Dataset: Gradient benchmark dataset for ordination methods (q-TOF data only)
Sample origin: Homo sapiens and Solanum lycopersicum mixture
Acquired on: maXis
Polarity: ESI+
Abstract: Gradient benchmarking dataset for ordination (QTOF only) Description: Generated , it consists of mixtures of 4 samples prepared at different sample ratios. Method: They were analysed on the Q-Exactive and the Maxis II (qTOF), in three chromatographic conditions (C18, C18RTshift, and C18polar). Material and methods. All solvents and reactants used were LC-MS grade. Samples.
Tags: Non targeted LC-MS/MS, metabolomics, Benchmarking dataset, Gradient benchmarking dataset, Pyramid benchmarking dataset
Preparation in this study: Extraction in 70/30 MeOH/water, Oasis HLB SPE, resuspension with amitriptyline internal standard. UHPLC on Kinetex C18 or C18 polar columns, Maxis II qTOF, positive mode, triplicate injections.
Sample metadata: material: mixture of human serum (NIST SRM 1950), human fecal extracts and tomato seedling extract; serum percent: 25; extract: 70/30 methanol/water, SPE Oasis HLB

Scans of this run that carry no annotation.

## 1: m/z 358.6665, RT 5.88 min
data = [(131.002,100),(149.012,81),(317.178,62),(293.055,50),(191.023,42),(158.996,38),(98.975,35),(203.022,34),(335.188,33),(177.009,33)]

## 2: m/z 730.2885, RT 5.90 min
data = [(333.151,100),(334.150,24),(406.181,17),(331.158,13),(407.184,11),(332.145,11),(408.190,8),(335.256,6),(209.965,5),(199.974,5)]

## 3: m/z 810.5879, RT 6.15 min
data = [(810.591,100),(437.189,33),(255.212,25),(105.072,8),(792.575,7),(184.075,6),(161.132,6),(397.199,6),(438.188,5),(114.094,5)]

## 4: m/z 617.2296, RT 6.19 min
data = [(540.008,100),(617.237,55),(300.985,47),(558.018,35),(282.987,27),(393.967,24),(477.991,24),(455.992,22),(475.998,19),(264.974,18)]

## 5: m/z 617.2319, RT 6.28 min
data = [(617.229,100),(283.018,81),(282.978,36),(317.179,30),(337.272,29),(300.990,28),(264.971,19),(540.005,11),(318.184,9),(335.183,8)]

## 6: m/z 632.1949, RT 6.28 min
data = [(333.150,100),(335.257,27),(334.157,26),(371.983,24),(372.986,22),(473.196,19),(332.144,15),(374.986,13),(363.251,12),(364.252,12)]

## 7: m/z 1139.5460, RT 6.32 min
data = [(561.275,100),(562.274,27),(563.271,15),(335.258,14),(261.217,11),(191.002,10),(243.212,5),(127.042,5),(105.072,4),(167.001,4)]

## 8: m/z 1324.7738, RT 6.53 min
data = [(1324.778,100),(416.354,61),(417.355,15),(398.344,15),(423.274,14),(405.261,13),(255.205,11),(273.200,7),(838.626,7),(839.625,6)]

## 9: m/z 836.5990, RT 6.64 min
data = [(836.601,100),(253.195,16),(114.096,9),(261.218,8),(833.463,7),(818.590,7),(147.115,7),(379.180,6),(121.099,5),(109.104,5)]

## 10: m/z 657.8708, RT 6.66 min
data = [(313.274,100),(239.237,66),(314.278,26),(257.248,13),(240.242,11),(331.282,8),(109.101,6),(347.177,5),(145.049,5),(221.227,4)]

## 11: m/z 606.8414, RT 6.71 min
data = [(184.073,100),(321.049,22),(261.027,11),(219.020,8),(291.975,8),(104.104,8),(158.999,6),(240.096,6),(337.278,5),(290.963,5)]

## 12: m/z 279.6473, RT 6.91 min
data = [(184.073,100),(216.977,44),(104.107,41),(136.930,39),(124.999,35),(180.957,26),(172.951,23),(198.970,22),(162.946,22),(190.963,21)]

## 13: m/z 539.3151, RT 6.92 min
data = [(483.247,100),(104.107,40),(146.982,22),(337.271,20),(537.302,9),(184.073,9),(473.198,9),(337.203,8),(502.326,8),(240.100,5)]

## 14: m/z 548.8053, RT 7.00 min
data = [(184.075,100),(185.076,42),(317.176,29),(104.107,26),(186.076,24),(158.997,14),(335.194,11),(494.010,11),(343.193,9),(105.110,9)]

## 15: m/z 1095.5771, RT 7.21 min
data = [(539.288,100),(540.291,27),(239.237,24),(313.274,12),(541.290,9),(191.000,6),(209.011,4),(257.247,3),(240.240,3),(314.279,3)]

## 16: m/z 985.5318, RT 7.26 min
data = [(539.287,100),(239.236,38),(169.025,31),(540.290,27),(313.272,13),(261.219,9),(240.241,9),(541.291,8),(127.041,4),(170.030,4)]

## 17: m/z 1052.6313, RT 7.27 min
data = [(496.338,100),(184.073,31),(497.342,22),(104.107,14),(478.326,6),(498.343,4)]

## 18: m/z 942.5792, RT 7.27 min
data = [(496.339,100),(184.073,45),(497.344,26),(104.107,15),(478.329,8),(498.341,4),(185.077,2),(496.238,2)]

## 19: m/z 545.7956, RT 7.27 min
data = [(184.073,100),(300.991,11),(104.107,11),(282.979,10),(496.337,8),(185.078,6),(125.000,5),(331.211,4),(313.201,4),(264.969,4)]

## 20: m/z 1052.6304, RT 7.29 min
data = [(496.339,100),(184.073,27),(497.342,22),(104.108,8),(478.329,6),(498.347,4)]

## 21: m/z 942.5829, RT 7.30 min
data = [(496.339,100),(184.073,46),(497.345,27),(104.107,11),(478.330,6),(498.344,5),(479.334,3),(185.077,3)]

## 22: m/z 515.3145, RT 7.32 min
data = [(459.248,100),(104.107,55),(313.275,31),(146.982,23),(478.330,12),(184.070,8),(415.217,6),(478.263,5),(460.246,5),(198.967,5)]

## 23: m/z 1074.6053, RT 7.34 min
data = [(518.321,100),(496.339,75),(184.073,37),(459.250,31),(104.108,30),(497.342,25),(519.324,24),(539.289,9),(460.250,7),(313.274,7)]

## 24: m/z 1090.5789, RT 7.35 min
data = [(104.108,100),(496.339,61),(539.283,43),(184.073,33),(1090.580,31),(497.336,21),(239.235,16),(518.319,13),(105.111,11),(313.271,11)]

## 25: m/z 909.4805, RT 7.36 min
data = [(909.483,100),(595.243,22),(681.350,16),(518.334,11),(371.974,8),(104.106,8),(496.338,7),(601.262,5),(414.944,5),(522.940,5)]

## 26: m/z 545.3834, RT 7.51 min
data = [(184.073,100),(104.107,15),(146.983,10),(339.288,10),(124.999,8),(147.120,4),(528.346,4),(485.266,4),(119.084,3),(193.135,2)]

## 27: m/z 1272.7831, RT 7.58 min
data = [(1272.779,100),(401.287,20),(416.354,13),(255.209,9),(145.047,9),(417.356,8),(402.286,7),(398.343,5),(473.221,5)]

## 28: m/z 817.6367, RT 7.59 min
data = [(817.633,100),(255.208,32),(239.238,11),(798.634,9),(401.294,8),(673.518,8),(114.089,7),(799.622,6),(161.135,6),(246.186,5)]

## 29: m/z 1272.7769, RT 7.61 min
data = [(1272.782,100),(416.357,20),(401.292,20),(255.209,11),(398.341,9),(816.626,7),(145.050,6),(402.290,5),(817.637,4),(239.240,3)]

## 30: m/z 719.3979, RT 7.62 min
data = [(719.398,100),(491.261,19),(469.201,11),(492.271,3),(285.101,3),(307.229,3),(469.278,2),(470.210,2),(251.124,2),(267.094,1)]

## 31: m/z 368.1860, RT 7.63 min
data = [(285.100,100),(267.090,76),(249.079,18),(307.157,12),(185.051,10),(167.037,8),(286.102,8),(203.058,7),(223.063,7),(290.100,7)]

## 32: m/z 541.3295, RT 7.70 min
data = [(485.263,100),(104.107,54),(339.290,31),(539.323,24),(146.982,22),(184.075,17),(504.345,8),(109.102,8),(486.272,7),(541.332,6)]

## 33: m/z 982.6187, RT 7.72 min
data = [(522.357,100),(184.073,61),(523.357,38),(104.107,26),(504.346,11),(505.345,7),(524.365,6),(185.074,4),(544.340,2)]

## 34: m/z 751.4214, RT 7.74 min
data = [(751.423,100),(491.261,17),(501.232,11),(283.151,10),(492.270,4),(502.247,4),(104.108,4),(184.072,3),(582.228,3),(287.113,3)]

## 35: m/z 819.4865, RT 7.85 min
data = [(819.487,100),(817.468,19),(491.262,13),(289.150,6),(108.073,6),(622.023,5),(579.880,5),(491.205,4),(351.221,4),(406.214,4)]

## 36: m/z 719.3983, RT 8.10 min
data = [(719.398,100),(441.173,19),(519.290,12),(520.294,3),(442.175,3),(185.046,2),(492.269,2),(717.358,2),(335.259,2),(95.087,2)]

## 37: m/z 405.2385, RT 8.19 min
data = [(113.000,100),(169.028,72),(339.220,13),(93.071,7),(401.157,7),(321.197,6),(366.141,6),(94.968,5),(168.996,5),(151.021,5)]

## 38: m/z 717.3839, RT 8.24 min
data = [(717.384,100),(491.261,25),(249.111,17),(259.210,10),(467.186,9),(492.259,7),(311.257,7),(539.370,5),(211.129,4),(250.110,4)]

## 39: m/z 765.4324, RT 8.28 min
data = [(765.443,100),(491.263,21),(184.072,8),(763.430,7),(492.271,7),(205.192,7),(233.115,6),(335.255,6),(83.086,5),(147.082,5)]

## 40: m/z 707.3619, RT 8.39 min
data = [(707.359,100),(147.044,8),(184.072,6),(95.086,6),(285.132,6),(163.115,6),(335.262,5),(337.275,5),(407.168,5),(179.904,4)]

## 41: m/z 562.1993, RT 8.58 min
data = [(261.952,100),(299.966,59),(244.950,44),(243.942,37),(233.922,25),(259.977,25),(334.154,25),(225.935,23),(241.963,18),(226.942,13)]

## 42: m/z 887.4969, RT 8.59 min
data = [(887.494,100),(631.251,6),(337.271,4),(244.042,3),(659.340,3),(501.229,3),(107.081,3),(365.109,3),(157.991,2),(885.490,2)]

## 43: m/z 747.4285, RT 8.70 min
data = [(747.425,100),(519.296,30),(520.315,9),(469.202,8),(109.102,6),(149.134,5),(285.106,5),(335.256,5),(743.606,5),(470.215,5)]

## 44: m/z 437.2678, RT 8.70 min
data = [(311.255,100),(155.008,33),(127.016,28),(183.043,23),(312.264,23),(98.983,19),(121.102,11),(97.105,8),(109.066,7),(139.110,6)]

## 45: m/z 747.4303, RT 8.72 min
data = [(747.428,100),(519.294,20),(469.204,9),(520.302,5),(335.253,3),(251.127,2),(121.100,2),(285.171,2),(337.254,1),(211.130,1)]

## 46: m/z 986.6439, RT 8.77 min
data = [(524.371,100),(184.073,47),(525.373,32),(104.106,16),(185.083,4),(506.361,4),(526.381,4),(240.100,3),(525.282,3),(649.537,3)]

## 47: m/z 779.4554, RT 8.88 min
data = [(779.450,100),(663.370,39),(519.299,20),(664.385,7),(622.034,7),(557.114,6),(491.272,6),(184.080,6),(336.197,6),(437.194,5)]

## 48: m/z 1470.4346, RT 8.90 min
data = [(280.128,100),(120.083,59),(427.199,38),(254.112,36),(512.212,26),(284.196,24),(455.191,24),(473.205,23),(295.143,21),(263.104,19)]

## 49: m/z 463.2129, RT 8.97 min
data = [(186.967,100),(204.976,81),(224.987,66),(155.009,65),(98.983,55),(111.045,44),(192.963,43),(337.165,42),(150.947,38),(168.954,38)]

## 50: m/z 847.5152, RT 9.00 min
data = [(847.520,100),(313.272,19),(519.282,14),(335.258,7),(569.291,7),(845.499,6),(520.291,5),(169.029,5),(351.206,3),(193.125,3)]

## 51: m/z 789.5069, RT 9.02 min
data = [(184.073,100),(335.253,46),(275.199,24),(437.194,16),(609.450,13),(121.100,10),(229.140,10),(336.258,9),(95.084,8),(177.127,8)]

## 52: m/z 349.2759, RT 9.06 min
data = [(179.142,100),(193.159,15),(180.144,11),(123.074,10),(111.085,7),(107.089,7),(135.081,6),(251.798,6),(211.074,6),(178.857,5)]

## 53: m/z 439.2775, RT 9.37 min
data = [(313.274,100),(155.010,73),(183.042,44),(98.983,40),(314.281,20),(127.016,14),(257.248,8),(339.214,6),(111.115,5),(317.178,5)]

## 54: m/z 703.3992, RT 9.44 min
data = [(703.405,100),(491.262,37),(184.071,21),(453.209,16),(492.262,10),(701.442,7),(261.218,7),(159.113,6),(544.364,5),(211.138,5)]

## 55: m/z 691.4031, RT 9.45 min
data = [(691.400,100),(413.178,22),(519.295,19),(540.010,7),(335.264,7),(229.144,7),(335.185,7),(520.292,7),(529.352,6),(498.318,6)]

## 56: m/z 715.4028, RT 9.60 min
data = [(715.402,100),(491.258,25),(492.265,7),(465.204,6),(247.129,4),(307.228,4),(493.273,2),(127.042,2),(308.233,2),(466.210,2)]

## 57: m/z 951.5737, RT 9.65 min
data = [(335.257,100),(529.386,46),(269.172,37),(229.146,33),(569.420,33),(261.218,30),(336.255,22),(309.204,20),(155.104,14),(349.241,13)]

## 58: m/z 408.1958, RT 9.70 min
data = [(335.166,100),(333.150,25),(336.178,20),(331.134,10),(238.061,9),(267.064,9),(203.150,9),(353.175,9),(339.220,8),(201.033,7)]

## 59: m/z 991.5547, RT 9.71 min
data = [(991.560,100),(681.333,7),(713.328,5),(829.504,4),(329.176,3),(519.296,3)]

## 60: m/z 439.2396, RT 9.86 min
data = [(337.206,100),(319.195,44),(338.209,20),(320.198,10),(155.011,9),(319.161,9),(253.107,8),(209.085,8),(355.223,7),(313.271,6)]
